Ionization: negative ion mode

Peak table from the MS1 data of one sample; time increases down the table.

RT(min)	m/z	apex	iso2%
3.18	566.127	6.7e4	-
3.18	257.031	5.6e4	-
3.18	159.030	5.3e4	-
3.20	307.085	1.7e5	-
3.20	218.031	9.5e4	-
3.20	185.057	6.2e4	-
3.20	160.026	5.0e4	-
3.20	250.146	3.8e4	-
3.22	378.074	3.3e5	-
3.22	390.086	8.7e4	-
3.23	564.127	6.9e4	-
3.23	182.046	6.5e4	-
3.23	434.076	6.4e4	-
3.23	434.063	5.8e4	-
3.23	202.036	4.5e4	-
3.25	127.004	4.0e5	-
3.25	87.045	1.8e5	-
3.25	188.021	1.6e5	-
3.25	119.035	1.4e5	-
3.25	365.037	1.2e5	-
3.25	146.046	4.9e4	-
3.25	140.036	4.1e4	-
3.25	213.187	4.0e4	-
3.28	105.019	3.6e5	-
3.28	145.020	4.7e4	-
3.28	125.900	4.2e4	-
3.28	151.052	4.1e4	-
3.30	189.005	1.8e5	-
3.30	222.034	1.7e5	-
3.30	275.041	1.2e5	-
3.30	145.009	7.3e4	-
3.30	809.166	4.4e4	-
3.30	443.069	4.3e4	-
3.30	209.062	4.2e4	-
3.32	435.060	2.3e5	-
3.32	269.031	1.4e5	-
3.32	334.084	1.3e5	-
3.33	425.058	4.3e5	-
3.33	87.009	3.4e5	-
3.33	406.069	3.1e5	-
3.33	212.057	1.9e5	-
3.33	135.057	9.2e4	-
3.33	168.067	8.6e4	-
3.33	478.102	8.3e4	-
3.33	121.041	7.7e4	-
3.33	822.583	4.3e4	-
3.33	144.969	4.1e4	-
3.33	220.179	3.8e4	-
3.35	146.018	5.3e5	-
3.35	202.012	3.9e5	-
3.35	145.021	6.4e4	-
3.35	154.015	6.3e4	-
3.35	229.036	5.0e4	-
3.38	111.057	1.2e5	-
3.38	203.037	7.5e4	-
3.38	145.061	4.2e4	-
3.38	243.063	4.1e4	-
3.40	385.064	1.6e5	-
3.40	451.057	1.4e5	-
3.40	258.062	1.2e5	-
3.40	220.047	8.3e4	-
3.40	104.007	5.6e4	-
3.45	228.052	3.0e5	-
3.45	268.047	2.1e5	-
3.45	132.868	9.9e4	-
3.45	348.063	8.1e4	-
3.45	436.092	7.7e4	-
3.45	375.039	6.9e4	-
3.45	125.900	6.8e4	-
3.45	293.069	6.5e4	-
3.45	359.044	6.0e4	-
3.45	316.068	5.9e4	-
3.45	256.047	5.3e4	-
3.45	320.068	5.2e4	-
3.45	469.120	5.1e4	-
3.45	398.091	5.1e4	-
3.45	406.081	5.0e4	-
3.45	129.024	4.7e4	-
3.45	134.865	4.5e4	-
3.45	183.013	4.5e4	-
3.45	112.999	3.8e4	-
3.47	393.049	5.5e5	-
3.47	349.059	3.1e5	-
3.47	321.064	1.8e5	-
3.47	392.053	1.2e5	-
3.48	133.992	4.0e4	-
3.50	203.003	9.6e4	-
3.50	145.008	5.9e4	-
3.50	129.015	5.3e4	-
3.50	849.614	4.1e4	-
3.52	334.083	6.3e4	-
3.53	405.086	1.7e5	-
3.53	152.036	6.3e4	-
3.53	136.041	4.1e4	-
3.55	112.041	5.4e4	-
3.55	185.155	4.2e4	-
3.55	167.058	3.8e4	-
3.58	81.046	1.8e5	-
3.58	974.218	4.4e4	-
3.60	133.015	4.4e5	-
3.63	507.118	8.9e4	-
3.63	153.031	4.2e4	-
3.65	236.005	1.6e5	-
3.65	199.025	6.7e4	-
3.65	266.999	4.5e4	-
3.65	683.115	4.3e4	-
3.68	185.010	5.6e4	-
3.68	155.072	4.9e4	-
3.70	351.058	9.3e4	-
3.70	975.217	8.6e4	-
3.70	100.041	4.8e4	-
3.73	943.191	1.5e5	-
3.73	123.057	1.2e5	-
3.73	103.999	4.8e4	-
3.73	126.020	3.9e4	-
3.75	125.900	4.0e4	-
3.77	458.061	4.2e4	-
3.78	160.026	4.2e4	-
3.80	960.204	1.8e5	-
3.80	891.243	1.0e5	-
3.80	857.178	5.8e4	-
3.83	961.201	3.4e5	15
3.83	153.067	1.1e5	-
3.83	155.083	1.0e5	-
3.83	491.084	9.8e4	-
3.83	818.561	5.0e4	-
3.85	245.031	2.9e5	-
3.85	459.057	1.6e5	-
3.85	469.074	9.2e4	-
3.85	447.058	4.0e4	-
3.85	208.986	1.5e5	-
3.85	115.040	1.3e5	-
3.85	469.067	1.1e5	-
3.85	145.010	6.8e4	-
3.85	944.193	6.5e4	-
3.85	977.174	6.4e4	-
3.85	363.065	5.9e4	-
3.85	337.042	5.3e4	-
3.85	351.075	3.8e4	-
3.88	163.015	9.1e4	-
3.88	942.194	8.5e4	-
3.88	555.066	5.0e4	-
3.88	164.029	4.1e4	-
3.88	957.249	3.9e4	-
3.90	347.027	3.5e5	-
3.90	573.077	1.2e5	-
3.90	294.994	1.1e5	-
3.90	854.176	2.5e5	-
3.90	261.026	7.8e4	-
3.90	255.063	5.6e4	-
3.90	747.149	5.2e4	-
3.90	83.025	4.5e4	-
3.90	870.191	4.1e4	-
3.90	102.976	4.1e4	-
3.90	125.900	4.0e4	-
3.90	469.147	3.7e4	-
3.93	855.173	5.4e5	-
3.93	748.149	4.0e5	-
3.93	572.080	5.6e4	-
3.93	871.146	5.0e4	-
3.93	213.052	4.0e4	-
3.95	467.121	2.4e5	-
3.95	837.163	1.3e5	-
3.95	195.042	1.0e5	-
3.95	225.052	6.7e4	-
3.95	890.246	6.0e4	-
3.95	261.062	5.3e4	-
3.95	177.031	4.1e4	-
3.95	112.004	3.8e4	-
3.98	468.117	4.9e5	-
3.98	453.095	1.7e5	-
3.98	836.166	6.9e4	-
3.98	224.044	5.1e4	-
3.98	103.007	4.9e4	-
3.98	263.058	4.7e4	-
3.98	102.976	3.8e4	-
4.00	141.067	2.7e5	-
4.00	504.105	6.6e4	-
4.00	809.165	6.2e4	-
4.00	838.166	5.5e4	-
4.00	955.248	5.1e4	-
4.00	979.260	4.3e4	-
4.00	96.009	3.9e4	-
4.02	469.130	6.9e4	-
4.03	997.270	1.0e5	-
4.03	956.246	9.9e4	-
4.03	477.102	6.8e4	-
4.03	506.105	6.8e4	-
4.03	996.273	6.5e4	-
4.03	363.051	6.3e4	-
4.03	103.000	6.3e4	-
4.03	307.049	4.5e4	-
4.03	469.371	4.3e4	-
4.03	767.549	3.9e4	-
4.05	404.053	6.8e4	-
4.05	495.097	6.8e4	-
4.05	112.999	6.3e4	-
4.05	468.093	6.0e4	-
4.05	122.025	5.7e4	-
4.05	393.033	4.8e4	-
